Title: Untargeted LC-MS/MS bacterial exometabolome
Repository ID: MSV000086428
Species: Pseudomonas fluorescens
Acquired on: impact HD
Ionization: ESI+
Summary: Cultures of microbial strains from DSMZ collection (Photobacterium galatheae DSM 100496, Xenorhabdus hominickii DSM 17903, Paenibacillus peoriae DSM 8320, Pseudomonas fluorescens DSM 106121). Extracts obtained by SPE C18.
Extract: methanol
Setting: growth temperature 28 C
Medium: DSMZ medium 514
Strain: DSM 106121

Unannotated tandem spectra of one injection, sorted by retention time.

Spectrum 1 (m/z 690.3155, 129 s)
"peak_mz","Height"
"70.0129","205"
"155.0472","215"
"171.0441","519"
"187.0784","986"
"189.0580","295"
"244.1067","443"
"284.1425","254"
"357.1642","611"
"373.1950","687"
"414.1892","254"
"448.1923","339"
"448.6925","201"
"454.2233","822"
"511.2468","301"
"533.2330","259"
"624.3005","572"
"626.2854","999"
"626.7881","607"
"628.2677","248"
"687.3322","434"
"688.3312","199"
"690.3150","670"

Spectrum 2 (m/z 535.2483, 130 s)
"peak_mz","Height"
"86.0121","192"
"120.0403","381"
"143.0452","293"
"147.0405","180"
"171.0447","762"
"172.0476","73"
"200.0755","80"
"214.0923","211"
"218.0883","71"
"233.1047","203"
"242.0907","999"
"243.0944","117"
"261.1030","217"
"285.1378","151"
"313.1347","407"
"318.1293","280"
"361.1752","186"
"388.1718","614"
"389.1729","278"
"432.2155","90"
"460.2130","72"
"535.2477","320"

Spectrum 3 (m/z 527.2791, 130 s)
"peak_mz","Height"
"70.0128","101"
"86.0118","123"
"127.0472","224"
"141.0656","85"
"143.0457","82"
"155.0471","443"
"169.0649","212"
"171.0447","351"
"199.1159","135"
"215.1131","74"
"226.0945","220"
"227.1145","159"
"242.1295","67"
"244.1068","999"
"245.1101","127"
"268.1098","162"
"301.1343","391"
"311.1545","138"
"339.1516","252"
"414.1893","865"
"415.1930","202"
"527.2791","492"

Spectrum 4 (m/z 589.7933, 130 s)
"peak_mz","Height"
"70.0132","308"
"115.0453","320"
"127.0471","331"
"155.0475","397"
"198.0958","189"
"226.0942","756"
"227.0806","205"
"242.0908","369"
"259.1190","415"
"283.1221","317"
"370.1608","300"
"410.1586","311"
"414.2256","324"
"427.1850","264"
"509.2506","366"
"509.7505","200"
"511.2833","596"
"517.7639","980"
"518.2615","999"
"518.7606","376"
"568.3074","424"
"589.7935","546"

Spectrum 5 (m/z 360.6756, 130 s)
"peak_mz","Height"
"70.0125","171"
"83.9961","87"
"84.0321","179"
"86.0118","99"
"110.0286","999"
"116.0290","633"
"129.0634","896"
"143.0448","179"
"156.0427","153"
"166.0275","113"
"171.0443","179"
"176.0875","173"
"181.0310","100"
"223.1310","98"
"226.0945","172"
"235.0954","131"
"244.1067","98"
"251.1300","150"
"253.1088","114"
"289.1403","167"
"337.1380","133"
"355.1479","131"

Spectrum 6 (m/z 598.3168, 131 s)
"peak_mz","Height"
"70.0130","99"
"127.0472","126"
"155.0472","396"
"171.0448","226"
"171.0808","117"
"187.0788","759"
"189.0581","336"
"242.0916","127"
"242.1268","71"
"244.1066","271"
"286.1218","565"
"287.1248","82"
"299.1192","71"
"343.1485","125"
"357.1643","999"
"358.1672","175"
"384.2136","137"
"412.2101","128"
"417.1707","75"
"440.2066","399"
"441.2110","80"
"598.3198","138"

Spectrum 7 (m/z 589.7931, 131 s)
"peak_mz","Height"
"70.0129","340"
"115.0452","310"
"127.0472","269"
"155.0473","385"
"226.0941","669"
"227.0796","210"
"242.0906","425"
"244.1431","232"
"259.1194","417"
"283.1216","298"
"370.1608","262"
"410.1576","238"
"414.2260","336"
"427.1865","209"
"509.2502","373"
"509.7499","212"
"511.2831","620"
"517.7638","806"
"518.2614","999"
"518.7612","429"
"568.3079","421"
"589.7936","566"

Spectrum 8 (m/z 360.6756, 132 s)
"peak_mz","Height"
"70.0134","145"
"83.9960","98"
"84.0324","186"
"86.0482","102"
"110.0288","999"
"116.0292","663"
"129.0633","806"
"143.0455","135"
"156.0423","128"
"166.0285","116"
"171.0451","155"
"176.0880","247"
"181.0305","97"
"223.1301","85"
"226.0944","200"
"235.0961","132"
"244.1062","93"
"251.1290","113"
"253.1086","91"
"289.1413","156"
"337.1368","110"
"355.1478","106"

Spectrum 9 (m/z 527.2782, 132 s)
"peak_mz","Height"
"70.0128","216"
"86.0118","172"
"127.0474","326"
"155.0474","552"
"169.0655","226"
"171.0446","442"
"183.1194","428"
"199.1161","152"
"211.1175","340"
"215.1135","248"
"217.0930","490"
"226.0941","253"
"244.1068","999"
"245.1098","147"
"268.1097","136"
"301.1340","436"
"312.1767","211"
"318.1504","165"
"339.1523","285"
"414.1893","919"
"415.1909","199"
"527.2792","584"

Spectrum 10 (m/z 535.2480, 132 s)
"peak_mz","Height"
"86.0117","194"
"120.0402","329"
"127.0479","73"
"143.0454","297"
"147.0416","156"
"155.0480","114"
"171.0449","755"
"200.0756","77"
"214.0930","178"
"233.1045","197"
"242.0910","999"
"243.0938","136"
"261.1027","210"
"285.1377","152"
"313.1346","359"
"318.1294","260"
"361.1754","184"
"388.1725","687"
"389.1728","296"
"432.2159","90"
"460.2146","93"
"535.2498","347"

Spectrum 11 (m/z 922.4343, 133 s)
"peak_mz","Height"
"242.0926","52"
"268.1090","43"
"412.1740","42"
"414.1902","50"
"491.2204","33"
"509.2326","139"
"511.2474","470"
"512.2498","123"
"535.2474","32"
"568.2733","47"
"622.2861","34"
"679.3061","85"
"681.3213","141"
"682.3251","59"
"778.3782","546"
"779.3806","230"
"780.3798","52"
"835.4056","48"
"847.4026","48"
"904.4271","39"
"920.4549","49"
"922.4345","999"

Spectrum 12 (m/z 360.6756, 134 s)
"peak_mz","Height"
"70.0129","168"
"83.9959","88"
"84.0321","203"
"86.0482","146"
"110.0288","999"
"116.0292","667"
"129.0636","934"
"143.0450","105"
"143.0818","114"
"156.0428","162"
"166.0293","119"
"171.0450","122"
"176.0875","203"
"181.0311","99"
"223.1303","94"
"226.0941","201"
"235.0959","145"
"251.1285","130"
"289.1414","126"
"337.1384","106"
"355.1510","102"
"360.6765","94"

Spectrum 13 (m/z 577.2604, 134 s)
"peak_mz","Height"
"86.0123","145"
"120.0404","166"
"127.0472","54"
"143.0451","92"
"157.0637","198"
"171.0448","460"
"185.0625","348"
"189.0582","999"
"190.0614","97"
"242.0910","588"
"243.0948","73"
"290.1317","414"
"291.1356","66"
"318.1289","337"
"319.1333","61"
"336.1420","95"
"361.1749","843"
"362.1779","177"
"389.1719","412"
"390.1745","110"
"506.2222","101"
"577.2600","294"

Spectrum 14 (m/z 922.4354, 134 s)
"peak_mz","Height"
"242.0909","41"
"268.1093","40"
"412.1741","38"
"414.1873","39"
"491.2195","27"
"509.2310","108"
"510.2350","36"
"511.2467","451"
"512.2498","113"
"568.2704","49"
"679.3094","80"
"680.3105","26"
"681.3215","138"
"682.3254","42"
"778.3782","503"
"779.3795","203"
"780.3824","50"
"835.3975","39"
"847.3979","40"
"904.4236","31"
"920.4550","66"
"922.4350","999"

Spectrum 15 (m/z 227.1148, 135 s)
"peak_mz","Height"
"67.9964","108"
"70.0130","37"
"71.9925","66"
"83.9968","38"
"86.0121","489"
"86.0482","121"
"114.0129","264"
"114.0499","271"
"124.0724","45"
"125.0315","261"
"126.0136","35"
"136.0742","301"
"143.0448","96"
"153.0676","85"
"153.1038","117"
"154.0877","71"
"170.0370","298"
"181.0668","150"
"181.1043","42"
"199.1168","254"
"210.0857","52"
"227.1150","999"

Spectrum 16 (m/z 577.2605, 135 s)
"peak_mz","Height"
"86.0119","152"
"120.0401","170"
"143.0452","78"
"157.0632","207"
"171.0448","464"
"177.0717","67"
"185.0626","331"
"189.0582","999"
"190.0608","77"
"242.0912","585"
"243.0941","77"
"290.1321","402"
"291.1356","79"
"318.1294","313"
"319.1330","66"
"336.1415","89"
"361.1751","782"
"362.1776","183"
"389.1721","400"
"390.1748","91"
"506.2198","101"
"577.2609","280"

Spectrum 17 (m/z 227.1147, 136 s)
"peak_mz","Height"
"67.9963","96"
"70.0127","43"
"71.9923","75"
"79.9996","45"
"86.0120","579"
"86.0487","111"
"114.0134","358"
"114.0496","358"
"115.0522","35"
"125.0314","361"
"126.0156","47"
"136.0744","321"
"143.0441","100"
"153.0672","122"
"153.1045","128"
"154.0879","94"
"170.0369","338"
"181.0668","200"
"181.1017","34"
"182.0875","53"
"199.1160","293"
"227.1152","999"

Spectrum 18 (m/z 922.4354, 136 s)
"peak_mz","Height"
"242.0909","53"
"268.1077","40"
"355.1482","29"
"412.1743","54"
"414.1903","51"
"491.2200","33"
"509.2309","116"
"510.2342","27"
"511.2471","450"
"512.2495","120"
"535.2481","27"
"568.2715","41"
"679.3077","71"
"680.3083","29"
"681.3222","148"
"682.3243","46"
"778.3776","527"
"779.3801","213"
"780.3837","47"
"847.4010","47"
"920.4559","51"
"922.4343","999"

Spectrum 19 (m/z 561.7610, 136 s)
"peak_mz","Height"
"70.0131","227"
"86.0119","94"
"127.0474","135"
"129.0635","91"
"155.0473","227"
"171.0449","223"
"260.1036","646"
"261.1065","93"
"268.1097","166"
"299.1286","92"
"329.1425","585"
"355.1555","93"
"357.1643","999"
"358.1684","203"
"383.6675","277"
"384.1700","130"
"432.1985","376"
"432.6998","146"
"488.7249","142"
"499.2218","333"
"527.2435","156"
"561.7632","298"

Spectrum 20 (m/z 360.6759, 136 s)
"peak_mz","Height"
"70.0129","208"
"83.9955","155"
"84.0321","235"
"86.0481","226"
"110.0287","999"
"116.0292","732"
"129.0635","991"
"143.0459","124"
"143.0822","210"
"156.0429","181"
"166.0284","192"
"176.0879","226"
"223.1307","139"
"226.0941","187"
"235.0960","177"
"244.1070","128"
"251.1284","203"
"253.1077","152"
"289.1403","167"
"337.1371","154"
"355.1493","183"
"360.6759","121"

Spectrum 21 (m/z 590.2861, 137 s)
"peak_mz","Height"
"70.0127","379"
"110.0287","255"
"127.0474","278"
"155.0473","345"
"185.0626","237"
"199.0803","379"
"223.1309","387"
"227.0785","511"
"235.0695","270"
"242.0910","651"
"251.1293","283"
"284.1063","456"
"332.1315","999"
"371.1458","246"
"388.1723","510"
"414.2261","266"
"424.7097","246"
"511.2841","468"
"518.2573","976"
"518.7588","582"
"568.3083","348"
"590.2871","528"

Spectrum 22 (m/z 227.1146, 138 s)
"peak_mz","Height"
"67.9967","123"
"70.0131","63"
"71.9923","95"
"83.9969","52"
"86.0119","646"
"86.0483","121"
"114.0136","301"
"114.0500","386"
"124.0737","60"
"125.0314","534"
"136.0751","366"
"143.0438","124"
"153.0677","132"
"153.1044","143"
"154.0888","55"
"158.0619","55"
"170.0377","346"
"181.0675","169"
"182.0867","46"
"199.1169","283"
"210.0874","50"
"227.1150","999"

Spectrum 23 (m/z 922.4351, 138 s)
"peak_mz","Height"
"155.0464","59"
"189.0584","61"
"242.0914","62"
"268.1090","68"
"412.1718","59"
"414.1886","76"
"509.2300","116"
"511.2468","492"
"512.2507","136"
"568.2723","57"
"679.3094","74"
"681.3246","122"
"682.3225","49"
"698.3393","54"
"736.3630","57"
"778.3774","544"
"779.3807","188"
"780.3795","49"
"847.4022","52"
"906.4423","52"
"920.4483","62"
"922.4355","999"

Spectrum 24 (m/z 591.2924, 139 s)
"peak_mz","Height"
"70.0130","135"
"110.0287","225"
"155.0470","121"
"157.0635","113"
"171.0450","213"
"185.0623","223"
"223.1307","372"
"235.0690","219"
"242.0910","527"
"251.1287","238"
"313.1350","286"
"332.1308","942"
"333.1336","139"
"361.1855","122"
"388.1722","999"
"389.1750","178"
"411.7189","115"
"424.7090","227"
"425.2100","145"
"446.1970","101"
"518.2578","163"
"591.2937","592"

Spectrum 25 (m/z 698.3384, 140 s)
"peak_mz","Height"
"70.0127","42"
"86.0120","55"
"127.0473","140"
"155.0473","213"
"171.0451","169"
"189.0581","125"
"199.1168","61"
"227.1149","80"
"268.1091","120"
"284.1418","49"
"288.1375","52"
"318.1140","223"
"353.2049","53"
"381.2021","78"
"415.1738","663"
"416.1768","140"
"472.1978","207"
"473.2015","61"
"585.2503","357"
"586.2523","104"
"627.2881","38"
"698.3384","999"

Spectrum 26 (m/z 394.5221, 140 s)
"peak_mz","Height"
"70.0128","416"
"83.9957","337"
"86.0121","302"
"86.0487","206"
"102.0110","245"
"110.0291","999"
"120.0406","193"
"129.0638","505"
"130.0115","423"
"143.0450","340"
"148.0253","503"
"157.0632","223"
"171.0453","652"
"178.1033","325"
"185.0621","193"
"187.0780","258"
"223.1308","959"
"245.0910","742"
"251.1290","456"
"255.1247","252"
"361.1859","340"
"376.1801","271"

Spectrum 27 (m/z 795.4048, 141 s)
"peak_mz","Height"
"127.0476","61"
"155.0473","116"
"187.0783","99"
"266.0933","40"
"268.1090","104"
"285.1382","50"
"323.1198","47"
"325.1358","80"
"342.1628","95"
"357.1644","197"
"394.1982","49"
"436.1757","51"
"439.2225","92"
"454.2228","999"
"455.2259","248"
"511.2470","437"
"512.2496","112"
"609.2990","105"
"610.2964","43"
"639.3108","111"
"640.3105","43"
"795.4050","568"

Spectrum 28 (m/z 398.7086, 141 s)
"peak_mz","Height"
"70.0124","165"
"86.0119","398"
"86.0484","100"
"127.0473","161"
"129.0636","309"
"143.0450","437"
"155.0475","195"
"157.0637","258"
"171.0447","999"
"185.0628","163"
"187.0785","272"
"212.1140","94"
"229.1312","108"
"242.0915","214"
"255.1237","311"
"256.1436","133"
"268.1095","111"
"284.1422","168"
"312.1508","199"
"329.1793","134"
"363.1890","308"
"363.6909","126"

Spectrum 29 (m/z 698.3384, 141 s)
"peak_mz","Height"
"70.0129","43"
"86.0120","69"
"127.0474","164"
"155.0474","240"
"171.0448","203"
"189.0581","103"
"199.1166","67"
"227.1149","87"
"242.0903","40"
"268.1094","120"
"284.1425","53"
"318.1141","229"
"319.1174","44"
"353.2063","56"
"381.2026","86"
"415.1738","705"
"416.1763","151"
"472.1981","240"
"473.2018","59"
"585.2509","412"
"586.2537","135"
"698.3388","999"

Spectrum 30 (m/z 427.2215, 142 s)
"peak_mz","Height"
"86.0121","257"
"86.0483","83"
"101.0265","137"
"129.0268","73"
"129.0642","65"
"143.0452","380"
"171.0448","999"
"172.0482","84"
"173.0609","147"
"175.0883","67"
"212.1130","63"
"215.1140","158"
"255.1242","224"
"256.1435","143"
"272.1482","70"
"284.1422","212"
"285.1413","62"
"312.1508","141"
"329.1783","108"
"363.1894","485"
"363.6908","205"
"425.2060","381"

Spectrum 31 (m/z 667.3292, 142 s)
"peak_mz","Height"
"70.0127","87"
"127.0475","370"
"155.0474","427"
"189.0577","118"
"224.0785","90"
"242.0914","167"
"244.1429","96"
"281.1053","117"
"284.1055","77"
"299.1176","164"
"357.1649","98"
"414.2256","119"
"511.2828","200"
"518.2579","169"
"518.7591","91"
"525.2286","98"
"546.7686","121"
"547.2673","78"
"568.3065","126"
"638.8159","91"
"658.3221","81"
"667.3277","999"

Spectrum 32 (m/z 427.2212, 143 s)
"peak_mz","Height"
"70.0130","63"
"86.0121","262"
"86.0485","97"
"101.0265","147"
"129.0272","67"
"129.0635","59"
"143.0453","383"
"171.0450","999"
"172.0481","85"
"173.0609","107"
"175.0882","69"
"212.1136","64"
"215.1136","249"
"244.1068","56"
"255.1240","222"
"256.1440","124"
"284.1424","171"
"312.1508","129"
"329.1790","107"
"363.1895","425"
"363.6909","172"
"425.2061","371"

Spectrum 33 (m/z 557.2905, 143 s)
"peak_mz","Height"
"70.0129","83"
"72.0290","51"
"127.0473","251"
"129.0633","245"
"155.0473","379"
"156.0497","35"
"157.0636","206"
"171.0458","36"
"187.0784","42"
"189.0578","34"
"245.0911","999"
"246.0935","133"
"256.1095","33"
"256.1440","56"
"284.1066","62"
"285.0921","30"
"302.1180","607"
"303.1210","100"
"313.1716","49"
"401.1946","142"
"402.1969","30"
"557.2925","40"

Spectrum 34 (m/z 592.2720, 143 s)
"peak_mz","Height"
"70.0126","81"
"86.0120","134"
"110.0288","79"
"120.0405","105"
"127.0476","81"
"143.0453","250"
"147.0409","128"
"155.0469","128"
"171.0448","606"
"177.0709","148"
"188.0737","95"
"214.0931","141"
"223.1308","95"
"242.0912","999"
"243.0935","133"
"285.1379","156"
"313.1349","415"
"314.1365","82"
"332.1313","118"
"388.1724","919"
"389.1755","183"
"418.2007","87"

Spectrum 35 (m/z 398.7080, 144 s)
"peak_mz","Height"
"70.0128","163"
"86.0121","438"
"86.0487","297"
"127.0477","211"
"129.0636","523"
"143.0447","476"
"143.0820","151"
"155.0480","289"
"157.0635","378"
"171.0453","999"
"185.0638","165"
"187.0793","363"
"215.0882","138"
"242.0918","223"
"255.1235","234"
"266.1077","201"
"268.1094","160"
"284.1427","141"
"312.1505","143"
"329.1775","132"
"357.1638","137"
"363.1885","230"

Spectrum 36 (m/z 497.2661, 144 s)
"peak_mz","Height"
"70.0127","112"
"86.0125","26"
"86.0488","38"
"120.0405","17"
"127.0476","336"
"128.0501","24"
"129.0634","32"
"133.0225","60"
"143.0457","37"
"155.0475","568"
"156.0503","59"
"171.0445","61"
"183.1193","41"
"187.0786","22"
"213.0615","139"
"230.0899","999"
"231.0930","131"
"240.1474","44"
"244.1077","20"
"250.1347","42"
"268.1451","24"
"497.2662","22"

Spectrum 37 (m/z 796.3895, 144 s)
"peak_mz","Height"
"127.0476","57"
"129.0633","48"
"155.0471","123"
"157.0636","67"
"187.0785","105"
"268.1099","108"
"325.1357","75"
"343.1477","72"
"357.1646","196"
"412.2103","76"
"436.1749","43"
"440.2066","112"
"454.2232","999"
"455.2261","234"
"511.2475","346"
"512.2507","101"
"553.2598","43"
"610.2841","130"
"611.2869","44"
"640.2944","96"
"778.3784","44"
"796.3900","609"

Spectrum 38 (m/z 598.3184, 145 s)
"peak_mz","Height"
"70.0131","88"
"86.0121","129"
"127.0476","176"
"141.0657","98"
"155.0475","341"
"169.0650","217"
"171.0445","313"
"189.0579","86"
"199.1166","134"
"226.0940","262"
"227.1142","143"
"268.1090","190"
"283.1204","96"
"311.1548","160"
"315.1507","637"
"316.1547","97"
"339.1523","356"
"372.1757","306"
"396.1785","140"
"485.2300","983"
"486.2334","262"
"598.3195","999"

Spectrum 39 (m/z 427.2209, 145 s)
"peak_mz","Height"
"70.0131","159"
"86.0116","310"
"86.0485","114"
"101.0265","126"
"129.0267","87"
"129.0632","141"
"143.0449","411"
"143.0813","103"
"155.0468","151"
"171.0453","999"
"173.0607","165"
"183.1197","107"
"215.1133","404"
"244.1079","91"
"255.1242","200"
"256.1443","123"
"284.1422","201"
"312.1493","142"
"329.1791","113"
"363.1901","262"
"363.6906","124"
"425.2054","320"

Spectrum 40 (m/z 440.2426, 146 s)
"peak_mz","Height"
"70.0130","101"
"86.0485","39"
"116.0295","133"
"127.0475","691"
"128.0506","58"
"155.0475","999"
"156.0506","95"
"173.0609","306"
"174.0641","22"
"183.1196","116"
"211.1176","30"
"212.0770","35"
"222.1348","22"
"240.1480","92"
"250.1333","86"
"268.1459","92"
"269.1488","21"
"286.1591","18"
"297.1748","32"
"325.1731","109"
"383.2185","30"
"440.2433","40"

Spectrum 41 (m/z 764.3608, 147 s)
"peak_mz","Height"
"86.0121","54"
"143.0458","29"
"155.0474","23"
"171.0450","103"
"260.1037","999"
"261.1066","142"
"262.1084","22"
"300.1020","48"
"373.1974","24"
"506.2242","41"
"548.7674","23"
"562.7689","38"
"634.7980","37"
"635.2991","23"
"683.3225","39"
"683.8246","23"
"692.3314","143"
"692.8328","103"
"693.3352","45"
"728.3356","27"
"755.3588","21"
"764.3679","264"

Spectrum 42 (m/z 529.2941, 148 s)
"peak_mz","Height"
"86.0120","125"
"127.0475","80"
"129.0636","79"
"143.0452","170"
"147.0409","128"
"155.0475","106"
"171.0449","999"
"172.0487","80"
"199.1168","136"
"227.1151","183"
"229.1309","150"
"242.1275","392"
"270.1252","774"
"271.1286","126"
"284.1423","370"
"313.1714","97"
"341.1688","346"
"355.2215","321"
"383.2188","184"
"416.2053","496"
"417.2083","100"
"529.2957","346"

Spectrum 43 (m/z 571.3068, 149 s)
"peak_mz","Height"
"70.0130","72"
"86.0484","30"
"120.0405","28"
"127.0478","25"
"133.0225","53"
"155.0476","45"
"171.0445","40"
"197.1007","61"
"213.0613","111"
"215.1133","422"
"216.1165","50"
"217.1097","21"
"225.0995","29"
"226.0952","32"
"230.0898","999"
"231.0929","113"
"243.1114","239"
"244.1135","33"
"286.1221","39"
"329.1676","66"
"342.1881","19"
"428.2059","22"

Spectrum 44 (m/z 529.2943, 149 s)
"peak_mz","Height"
"86.0121","166"
"127.0477","160"
"129.0636","100"
"143.0456","192"
"147.0409","127"
"155.0472","260"
"171.0450","999"
"199.1167","139"
"227.1145","178"
"229.1310","317"
"242.1275","365"
"270.1252","773"
"271.1278","122"
"284.1427","386"
"286.1577","149"
"313.1714","100"
"341.1679","297"
"355.2219","278"
"383.2182","167"
"416.2057","468"
"417.2091","115"
"529.2948","308"

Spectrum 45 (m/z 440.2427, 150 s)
"peak_mz","Height"
"70.0131","105"
"86.0485","57"
"116.0291","119"
"127.0474","674"
"128.0499","55"
"143.0818","29"
"155.0475","999"
"156.0504","94"
"171.0450","37"
"173.0609","334"
"174.0639","23"
"183.1194","115"
"211.1183","29"
"212.0764","32"
"240.1476","95"
"250.1331","85"
"268.1456","92"
"286.1574","23"
"297.1753","25"
"325.1724","90"
"383.2177","36"
"440.2427","41"

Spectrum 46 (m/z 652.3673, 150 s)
"peak_mz","Height"
"171.0450","77"
"208.0813","122"
"209.0660","51"
"217.0929","270"
"226.0944","82"
"242.0907","63"
"260.1035","163"
"261.1061","94"
"276.1512","47"
"314.1554","999"
"315.1580","178"
"321.1770","85"
"322.1613","138"
"339.1889","210"
"361.1750","57"
"362.1778","72"
"427.2465","47"
"485.2299","66"
"634.3564","210"
"635.3583","96"
"649.3028","94"
"652.3672","221"

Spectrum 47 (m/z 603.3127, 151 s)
"peak_mz","Height"
"70.0134","61"
"127.0476","41"
"136.0379","90"
"147.0408","148"
"155.0474","54"
"169.1016","130"
"171.0442","41"
"189.0574","36"
"197.1002","203"
"198.1016","27"
"226.0945","26"
"227.0783","45"
"233.1049","66"
"244.1069","999"
"245.1107","138"
"261.1031","62"
"360.1788","51"
"407.1839","99"
"457.2383","21"
"504.2435","60"
"505.2457","24"
"603.3134","222"

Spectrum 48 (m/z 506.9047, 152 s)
"peak_mz","Height"
"86.0121","292"
"86.0486","336"
"127.0474","559"
"143.0453","229"
"143.0818","999"
"155.0472","649"
"156.0427","405"
"171.0449","548"
"171.0811","156"
"213.0725","395"
"254.0921","302"
"272.1042","368"
"309.1392","167"
"357.1974","164"
"382.1609","304"
"394.2350","144"
"396.1800","213"
"400.1738","327"
"422.2312","235"
"454.2592","157"
"462.1945","145"
"485.2668","371"

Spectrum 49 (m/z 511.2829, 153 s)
"peak_mz","Height"
"70.0129","173"
"127.0474","999"
"128.0506","80"
"143.0813","50"
"155.0473","986"
"156.0497","86"
"171.0448","52"
"183.1193","44"
"195.1208","51"
"212.0773","64"
"240.1479","57"
"252.1130","94"
"268.1463","93"
"309.1395","186"
"325.1720","49"
"357.2013","202"
"394.2350","115"
"422.2318","204"
"423.2343","60"
"454.2591","150"
"455.2625","47"
"511.2832","132"

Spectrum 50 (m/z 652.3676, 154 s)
"peak_mz","Height"
"171.0449","39"
"208.0815","122"
"209.0661","48"
"211.1178","40"
"217.0929","273"
"226.0941","64"
"260.1035","84"
"261.1069","48"
"276.1516","43"
"314.1555","999"
"315.1584","163"
"321.1777","86"
"322.1615","136"
"339.1888","203"
"340.1917","41"
"362.1772","41"
"427.2463","47"
"436.2473","47"
"634.3565","198"
"635.3578","83"
"649.3033","46"
"652.3681","197"

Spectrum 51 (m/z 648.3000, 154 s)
"peak_mz","Height"
"86.0123","93"
"157.0633","95"
"171.0447","248"
"185.0624","153"
"189.0582","92"
"208.0820","121"
"217.0929","276"
"242.0910","292"
"260.1033","848"
"261.1059","115"
"290.1319","190"
"314.1555","999"
"315.1575","80"
"318.1292","136"
"321.1769","88"
"322.1608","151"
"339.1896","210"
"361.1746","410"
"362.1783","86"
"389.1714","200"
"634.3568","214"
"648.2998","304"

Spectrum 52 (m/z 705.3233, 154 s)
"peak_mz","Height"
"86.0119","75"
"120.0402","61"
"143.0453","67"
"155.0467","41"
"171.0447","350"
"188.0741","233"
"242.0901","43"
"260.1035","999"
"261.1064","137"
"290.1324","202"
"299.1179","109"
"318.1293","193"
"375.1558","57"
"383.1816","57"
"407.1839","84"
"418.2003","188"
"419.2041","59"
"446.1963","264"
"447.1995","76"
"577.2607","325"
"578.2629","111"
"705.3251","77"

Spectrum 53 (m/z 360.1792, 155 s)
"peak_mz","Height"
"70.0130","299"
"71.0169","13"
"86.0488","11"
"98.0148","73"
"116.0293","12"
"120.0402","46"
"126.0154","52"
"129.0636","10"
"166.0543","44"
"167.0854","30"
"195.0842","32"
"213.0967","15"
"217.1073","32"
"245.1269","22"
"263.1187","999"
"264.1223","133"
"265.1257","14"
"360.1804","139"

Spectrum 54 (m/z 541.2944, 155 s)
"peak_mz","Height"
"70.0130","180"
"86.0123","132"
"120.0405","153"
"127.0472","652"
"129.0635","401"
"143.0450","163"
"155.0474","864"
"157.0635","294"
"171.0451","324"
"189.0583","182"
"229.1303","999"
"230.1341","139"
"238.0961","121"
"256.1089","159"
"268.1093","111"
"285.1373","115"
"286.1584","387"
"295.1224","127"
"313.1348","127"
"425.2066","188"
"442.2347","183"
"541.2955","383"

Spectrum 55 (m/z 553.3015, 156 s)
"peak_mz","Height"
"86.0121","189"
"86.0483","148"
"127.0474","164"
"143.0452","123"
"155.0474","313"
"171.0448","392"
"183.1193","348"
"199.1164","150"
"211.1181","96"
"227.1153","143"
"268.1094","139"
"353.2056","285"
"381.2018","145"
"411.7191","442"
"412.2201","209"
"438.2266","110"
"440.2305","157"
"442.2314","91"
"496.7577","999"
"497.2598","555"
"497.7607","165"
"553.3024","990"

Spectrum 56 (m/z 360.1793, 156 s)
"peak_mz","Height"
"70.0128","340"
"71.0166","12"
"86.0120","22"
"86.0490","11"
"98.0147","89"
"116.0295","29"
"120.0404","60"
"126.0159","53"
"129.0637","14"
"166.0537","48"
"167.0509","19"
"167.0853","18"
"180.0835","21"
"195.0846","31"
"213.0975","12"
"217.1080","44"
"226.0947","16"
"245.1279","20"
"263.1192","999"
"264.1222","124"
"265.1261","16"
"360.1800","132"

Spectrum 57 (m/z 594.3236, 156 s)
"peak_mz","Height"
"70.0129","126"
"127.0475","116"
"155.0474","870"
"156.0499","77"
"171.0450","109"
"183.1196","537"
"184.1233","68"
"211.1182","59"
"213.0604","57"
"224.1149","56"
"230.0899","703"
"231.0927","93"
"240.1484","206"
"252.1126","451"
"253.1165","68"
"268.1463","68"
"337.2096","999"
"338.2129","236"
"365.2067","535"
"366.2101","125"
"414.2257","64"
"594.3237","478"

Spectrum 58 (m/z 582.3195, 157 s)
"peak_mz","Height"
"70.0130","167"
"101.0261","132"
"115.0450","115"
"155.0473","171"
"171.0446","492"
"183.1196","311"
"197.1005","165"
"198.0962","270"
"211.1180","189"
"226.0942","999"
"242.1272","160"
"270.1248","255"
"325.1717","135"
"339.1889","259"
"341.1684","134"
"355.1487","287"
"357.1642","202"
"416.2048","244"
"455.2076","121"
"468.2399","136"
"472.2341","529"
"486.2508","293"

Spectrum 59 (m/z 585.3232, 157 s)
"peak_mz","Height"
"70.0128","202"
"101.0261","136"
"143.0459","151"
"143.0816","136"
"155.0476","153"
"171.0447","592"
"183.1194","242"
"197.1004","173"
"198.0967","270"
"211.1181","154"
"226.0944","999"
"242.1276","219"
"270.1249","416"
"325.1725","144"
"339.1887","222"
"341.1682","187"
"355.1487","231"
"357.1638","180"
"416.2054","347"
"472.2340","419"
"486.2511","311"
"585.3232","536"

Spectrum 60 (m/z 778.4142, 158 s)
"peak_mz","Height"
"70.0130","28"
"127.0474","101"
"155.0472","203"
"171.0446","35"
"187.0783","83"
"244.1070","53"
"268.1094","66"
"325.1362","80"
"325.1715","64"
"357.1643","181"
"358.1661","31"
"394.2357","87"
"422.2313","124"
"423.2345","30"
"454.2228","699"
"455.2258","164"
"511.2473","341"
"512.2496","93"
"535.2834","37"
"592.3068","85"
"593.3123","28"
"778.4143","999"

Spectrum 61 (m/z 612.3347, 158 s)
"peak_mz","Height"
"70.0130","83"
"86.0121","74"
"127.0473","94"
"143.0455","83"
"143.0817","130"
"155.0473","243"
"169.1017","196"
"171.0448","339"
"183.1196","103"
"197.1006","167"
"226.1314","79"
"229.1310","122"
"254.1286","97"
"268.1093","145"
"272.1413","499"
"273.1435","85"
"329.1673","144"
"339.1885","317"
"367.1850","271"
"442.2223","999"
"443.2261","248"
"525.2701","114"

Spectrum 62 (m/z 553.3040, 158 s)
"peak_mz","Height"
"70.0130","20"
"130.0114","11"
"147.0409","105"
"169.1016","16"
"183.1193","90"
"184.1227","10"
"197.1004","22"
"211.1181","209"
"212.1209","28"
"227.0786","32"
"244.1069","999"
"245.1100","126"
"246.1116","15"
"292.1843","13"
"310.1965","59"
"311.1993","11"
"343.1843","47"
"407.2559","20"
"440.2426","36"
"496.7577","15"

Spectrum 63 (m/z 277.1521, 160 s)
"peak_mz","Height"
"70.0128","520"
"72.0291","51"
"83.9958","252"
"86.0483","309"
"98.0151","81"
"115.0443","94"
"120.0397","116"
"126.0148","61"
"130.0112","488"
"147.0410","288"
"151.0885","47"
"169.1017","457"
"170.1047","46"
"183.1193","753"
"184.1215","75"
"197.1003","153"
"198.0986","42"
"211.1179","999"
"212.1219","85"
"227.0787","236"
"244.1068","381"
"264.1855","76"
